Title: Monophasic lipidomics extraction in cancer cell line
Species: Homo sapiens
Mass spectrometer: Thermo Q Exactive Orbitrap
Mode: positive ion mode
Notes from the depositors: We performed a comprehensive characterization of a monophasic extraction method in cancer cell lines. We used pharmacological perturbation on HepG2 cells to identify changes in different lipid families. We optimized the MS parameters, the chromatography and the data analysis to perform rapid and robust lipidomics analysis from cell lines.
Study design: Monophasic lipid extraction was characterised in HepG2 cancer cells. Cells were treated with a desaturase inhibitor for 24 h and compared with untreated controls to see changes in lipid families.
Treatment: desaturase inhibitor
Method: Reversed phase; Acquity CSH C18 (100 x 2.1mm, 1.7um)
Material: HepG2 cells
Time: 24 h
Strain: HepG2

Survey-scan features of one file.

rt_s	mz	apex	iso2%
708	897.757	2.3e5	-
709	666.641	5.6e5	-
709	767.762	2.1e5	-
711	667.644	2.3e5	-
712	846.697	5.9e5	-
714	664.662	6.4e5	12
715	843.734	5.9e5	16
716	638.646	8.4e5	11
717	673.576	6.5e5	10
717	846.295	2.3e5	72
718	607.568	9.1e5	10
718	668.620	8.8e5	14
718	767.519	3.1e5	9
718	633.583	2.3e5	-
718	647.560	2.4e6	10
718	642.605	2.0e6	10
718	663.534	2.8e5	12
719	694.636	2.9e5	16
719	341.306	2.2e5	-
720	768.725	9.7e5	17
720	794.740	6.8e5	-
720	698.646	5.4e5	13
720	782.740	4.3e5	17
720	724.662	4.1e5	22
720	808.756	3.0e5	19
721	664.662	8.1e5	11
721	653.552	2.3e5	-
722	993.772	1.1e6	26
722	998.728	2.6e5	29
722	1063.851	2.3e5	27
723	721.756	2.0e5	-
723	634.651	5.0e5	11
724	638.646	4.5e6	11
724	660.628	3.1e5	11
724	725.751	3.6e5	13
726	608.636	1.1e6	9
726	695.740	3.3e5	15
726	658.651	3.9e5	13
726	763.766	2.9e5	-
726	684.615	2.7e5	10
726	676.662	1.6e6	13
726	980.280	4.8e5	80
726	777.783	1.9e5	-
729	840.729	3.2e5	16
730	672.627	4.4e6	11
730	751.766	3.7e6	14
730	792.586	4.7e5	-
730	694.682	4.3e5	11
730	781.776	3.2e5	18
730	767.760	2.7e5	17
730	688.601	2.6e5	17
730	723.734	2.5e5	-
730	912.545	2.5e5	14
732	786.701	7.4e5	14
732	699.596	4.5e5	14
732	800.717	4.1e5	9
736	536.439	2.3e6	10
736	535.431	4.9e5	-
741	678.677	8.4e5	13
742	812.657	5.3e5	17
742	664.662	2.0e6	12
742	646.651	5.5e5	13
742	751.766	4.0e5	-
742	765.782	2.7e5	15
742	686.644	2.3e5	-
744	739.767	1.0e6	14
744	674.643	9.4e5	11
744	753.782	5.4e5	16
745	622.651	2.1e5	-
748	920.314	2.3e5	81
750	664.662	1.2e6	-
750	646.651	3.4e5	-
750	751.767	2.7e5	-
750	906.851	2.0e5	17
751	547.474	3.3e5	-
751	367.337	1.3e6	3
751	935.853	2.1e5	-
754	1054.300	4.2e5	96
754	941.807	2.1e5	24
755	716.672	8.6e5	15
755	696.652	4.1e5	18
755	701.607	2.6e5	12
755	967.822	5.2e5	22
756	666.678	6.0e5	13
756	573.489	2.4e5	-
756	722.668	2.1e5	18
757	670.636	2.2e5	11
758	675.591	2.1e5	12
760	796.757	2.0e5	14
762	666.677	5.9e5	12
764	782.724	7.0e5	16
764	717.601	3.4e5	13
764	796.740	2.7e5	18
764	712.646	1.3e6	14
764	636.666	6.3e5	13
764	723.771	2.8e5	16
764	835.823	2.2e5	26
765	887.689	2.4e6	21
765	738.662	2.2e6	14
765	808.740	9.1e5	17
